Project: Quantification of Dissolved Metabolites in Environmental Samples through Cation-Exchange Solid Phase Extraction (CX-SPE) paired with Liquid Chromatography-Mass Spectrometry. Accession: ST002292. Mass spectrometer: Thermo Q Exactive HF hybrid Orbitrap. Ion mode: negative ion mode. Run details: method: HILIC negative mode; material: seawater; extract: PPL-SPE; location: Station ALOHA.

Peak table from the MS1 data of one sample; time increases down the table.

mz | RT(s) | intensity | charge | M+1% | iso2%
101.023 | 889 | 1.7e5 | - | - | -
134.071 | 889 | 1.6e5 | - | - | -
140.046 | 889 | 1.5e5 | - | - | -
97.965 | 889 | 1.5e5 | - | - | -
227.058 | 889 | 1.1e5 | - | - | -
111.055 | 890 | 2.7e5 | - | - | -
78.966 | 890 | 1.9e5 | - | - | -
143.107 | 890 | 1.1e5 | - | - | -
136.952 | 891 | 1.2e5 | - | - | -
121.044 | 893 | 1.1e5 | - | - | -
212.018 | 893 | 8.0e4 | - | - | -
93.008 | 894 | 2.7e5 | - | - | -
69.008 | 894 | 2.3e5 | - | - | -
108.056 | 894 | 1.9e5 | - | - | -
201.078 | 894 | 1.8e5 | - | - | -
94.004 | 894 | 1.4e5 | - | - | -
184.007 | 894 | 1.4e5 | - | - | -
143.035 | 894 | 7.7e4 | - | - | -
132.020 | 894 | 6.5e4 | - | - | -
121.029 | 895 | 1.4e5 | - | - | -
199.170 | 895 | 1.1e5 | - | - | -
117.019 | 895 | 9.8e4 | - | - | -
227.202 | 895 | 7.8e4 | - | - | -
89.013 | 896 | 1.9e5 | - | - | -
142.040 | 896 | 9.0e4 | - | - | -
64.000 | 896 | 7.9e4 | - | - | -
115.029 | 896 | 7.7e4 | - | - | -
648.902 | 896 | 7.2e4 | - | - | -
61.036 | 897 | 7.1e4 | - | - | -
129.091 | 897 | 6.7e4 | - | - | -
206.943 | 897 | 5.8e4 | - | - | -
141.001 | 898 | 1.1e5 | - | - | -
218.944 | 898 | 8.4e4 | - | - | -
684.973 | 898 | 7.3e4 | - | - | -
138.019 | 898 | 6.9e4 | - | - | -
61.010 | 898 | 5.4e4 | - | - | -
254.912 | 899 | 1.1e5 | - | - | -
456.810 | 899 | 1.1e5 | - | - | -
253.915 | 899 | 9.5e4 | - | - | -
155.036 | 899 | 5.9e4 | - | - | -
102.055 | 899 | 5.4e4 | - | - | -
273.062 | 900 | 1.1e5 | - | - | -
149.009 | 900 | 1.1e5 | - | - | -
191.019 | 900 | 1.1e5 | - | - | -
315.073 | 900 | 7.8e4 | - | - | -
245.067 | 900 | 7.7e4 | - | - | -
348.903 | 900 | 6.8e4 | - | - | -
288.950 | 900 | 6.7e4 | - | - | -
492.880 | 900 | 6.6e4 | - | - | -
357.083 | 900 | 6.1e4 | - | - | -
327.073 | 900 | 6.0e4 | - | - | -
217.072 | 900 | 5.9e4 | - | - | -
275.078 | 900 | 5.7e4 | - | - | -
270.940 | 900 | 5.2e4 | - | - | -
576.758 | 900 | 5.0e4 | - | - | -
303.073 | 900 | 5.0e4 | - | - | -
371.099 | 900 | 5.0e4 | - | - | -
238.892 | 901 | 2.0e5 | - | - | -
133.013 | 901 | 1.2e5 | - | - | -
358.841 | 901 | 1.1e5 | - | - | -
170.996 | 901 | 7.9e4 | - | - | -
287.078 | 901 | 7.0e4 | - | - | -
329.089 | 901 | 6.2e4 | - | - | -
215.056 | 901 | 6.0e4 | - | - | -
359.099 | 901 | 5.2e4 | - | - | -
301.057 | 901 | 5.2e4 | - | - | -
341.088 | 901 | 4.8e4 | - | - | -
139.039 | 901 | 4.6e4 | - | - | -
271.047 | 901 | 4.5e4 | - | - | -
258.062 | 901 | 4.3e4 | - | - | -
231.088 | 901 | 4.3e4 | - | - | -
201.041 | 901 | 4.2e4 | - | - | -
369.083 | 901 | 4.2e4 | - | - | -
301.094 | 901 | 4.2e4 | - | - | -
260.874 | 902 | 1.4e5 | - | - | -
380.823 | 902 | 5.8e4 | - | - | -
343.068 | 902 | 4.8e4 | - | - | -
343.104 | 902 | 3.9e4 | - | - | -
342.084 | 902 | 3.8e4 | - | - | -
139.006 | 903 | 9.0e4 | - | - | -
231.051 | 903 | 8.0e4 | - | - | -
229.072 | 903 | 6.0e4 | - | - | -
261.062 | 903 | 5.1e4 | - | - | -
272.884 | 903 | 3.9e4 | - | - | -
300.866 | 904 | 7.0e4 | - | - | -
285.062 | 904 | 4.7e4 | - | - | -
239.140 | 904 | 3.9e4 | - | - | -
103.003 | 904 | 3.8e4 | - | - | -
117.020 | 905 | 5.8e4 | - | - | -
115.003 | 905 | 5.3e4 | - | - | -
259.047 | 905 | 4.2e4 | - | - | -
126.019 | 905 | 3.9e4 | - | - | -
224.906 | 906 | 2.0e5 | - | - | -
346.873 | 906 | 5.4e4 | - | - | -
212.134 | 906 | 4.7e4 | - | - | -
208.934 | 907 | 1.4e5 | - | - | -
235.954 | 907 | 6.5e4 | - | - | -
200.986 | 907 | 4.6e4 | - | - | -
366.839 | 908 | 3.8e4 | - | - | -
348.870 | 909 | 3.8e4 | - | - | -
134.864 | 910 | 4.2e4 | - | - | -
203.056 | 911 | 1.3e5 | - | - | -
219.089 | 911 | 3.9e4 | - | - | -
94.040 | 911 | 3.7e4 | - | - | -
210.932 | 914 | 6.5e4 | - | - | -
61.001 | 915 | 1.7e5 | - | - | -
125.899 | 915 | 5.5e4 | - | - | -
61.004 | 916 | 4.5e4 | - | - | -
174.954 | 917 | 8.0e4 | - | - | -
114.935 | 918 | 1.1e5 | - | - | -
330.872 | 918 | 7.4e4 | - | - | -
173.957 | 919 | 1.2e5 | 1 | 20 | -
61.017 | 920 | 1.9e5 | - | - | -
264.899 | 920 | 1.3e5 | - | - | -
61.017 | 921 | 1.2e5 | - | - | -
155.946 | 921 | 6.6e4 | - | - | -
286.913 | 921 | 5.2e4 | - | - | -
211.912 | 921 | 5.0e4 | - | - | -
227.105 | 922 | 4.3e4 | - | - | -
218.068 | 922 | 4.0e4 | - | - | -
134.054 | 922 | 3.9e4 | - | - | -
94.004 | 924 | 9.7e4 | - | - | -
147.030 | 924 | 6.9e4 | - | - | -
190.062 | 924 | 4.5e4 | - | - | -
160.070 | 924 | 4.3e4 | - | - | -
218.105 | 924 | 4.0e4 | - | - | -
226.109 | 924 | 3.9e4 | - | - | -
151.070 | 925 | 4.3e4 | - | - | -
201.089 | 925 | 3.7e4 | - | - | -
114.935 | 926 | 8.0e4 | - | - | -
93.020 | 926 | 4.8e4 | - | - | -
104.024 | 927 | 8.3e4 | - | - | -
155.036 | 927 | 6.4e4 | - | - | -
219.089 | 927 | 4.4e4 | - | - | -
137.035 | 928 | 1.6e5 | - | - | -
140.046 | 928 | 1.1e5 | - | - | -
117.020 | 928 | 6.4e4 | - | - | -
206.047 | 928 | 5.4e4 | - | - | -
168.041 | 928 | 5.1e4 | - | - | -
230.069 | 928 | 4.2e4 | - | - | -
96.984 | 930 | 1.1e5 | - | - | -
212.132 | 931 | 5.7e4 | - | - | -
137.940 | 932 | 2.1e5 | - | - | -
189.040 | 932 | 1.7e5 | - | - | -
171.139 | 932 | 7.0e4 | - | - | -
141.000 | 933 | 9.4e4 | - | - | -
168.050 | 933 | 8.9e4 | - | - | -
109.941 | 933 | 6.0e4 | - | - | -
61.027 | 933 | 5.8e4 | - | - | -
132.867 | 933 | 5.3e4 | - | - | -
129.018 | 933 | 3.9e4 | - | - | -
214.081 | 934 | 2.0e5 | 1 | 12 | -
232.925 | 934 | 1.3e5 | - | - | -
136.942 | 934 | 7.4e4 | - | - | -
325.185 | 934 | 6.0e4 | - | - | -
111.008 | 935 | 3.8e4 | - | - | -
244.084 | 936 | 3.9e4 | - | - | -
187.025 | 936 | 3.8e4 | - | - | -
257.116 | 937 | 3.8e4 | - | - | -
159.011 | 937 | 3.8e4 | - | - | -
169.098 | 938 | 1.0e5 | - | - | -
126.904 | 938 | 8.0e4 | - | - | -
293.177 | 938 | 6.4e4 | - | - | -
164.035 | 938 | 4.1e4 | - | - | -
96.984 | 940 | 1.0e5 | - | - | -
339.905 | 940 | 4.3e4 | - | - | -
141.000 | 941 | 1.0e5 | - | - | -
237.125 | 942 | 9.7e4 | - | - | -
77.969 | 943 | 1.2e5 | - | - | -
240.871 | 943 | 1.1e5 | - | - | -
159.893 | 943 | 8.1e4 | - | - | -
164.895 | 943 | 4.7e4 | - | - | -
318.849 | 943 | 4.5e4 | - | - | -
114.935 | 944 | 8.7e4 | - | - | -
238.870 | 944 | 8.6e4 | - | - | -
85.028 | 944 | 8.5e4 | - | - | -
160.892 | 945 | 8.0e4 | - | - | -
229.084 | 945 | 6.0e4 | - | - | -
242.873 | 945 | 5.3e4 | - | - | -
80.011 | 946 | 1.9e5 | - | - | -
234.872 | 946 | 8.2e4 | - | - | -
239.872 | 946 | 5.7e4 | - | - | -
227.314 | 946 | 4.2e4 | - | - | -
175.024 | 947 | 1.9e5 | - | - | -
237.871 | 947 | 8.6e4 | - | - | -
156.894 | 947 | 7.7e4 | - | - | -
169.051 | 947 | 7.2e4 | - | - | -
125.899 | 947 | 6.3e4 | - | - | -
61.010 | 947 | 4.4e4 | - | - | -
162.893 | 948 | 1.2e5 | - | - | -
161.893 | 948 | 5.4e4 | - | - | -
236.871 | 948 | 5.4e4 | - | - | -
74.993 | 950 | 2.0e5 | - | - | -
137.035 | 955 | 1.6e5 | - | - | -
117.020 | 955 | 6.8e4 | - | - | -
131.043 | 955 | 3.9e4 | - | - | -
230.069 | 955 | 3.8e4 | - | - | -
61.003 | 957 | 3.8e4 | - | - | -
217.035 | 957 | 3.7e4 | - | - | -
158.892 | 958 | 5.2e4 | - | - | -
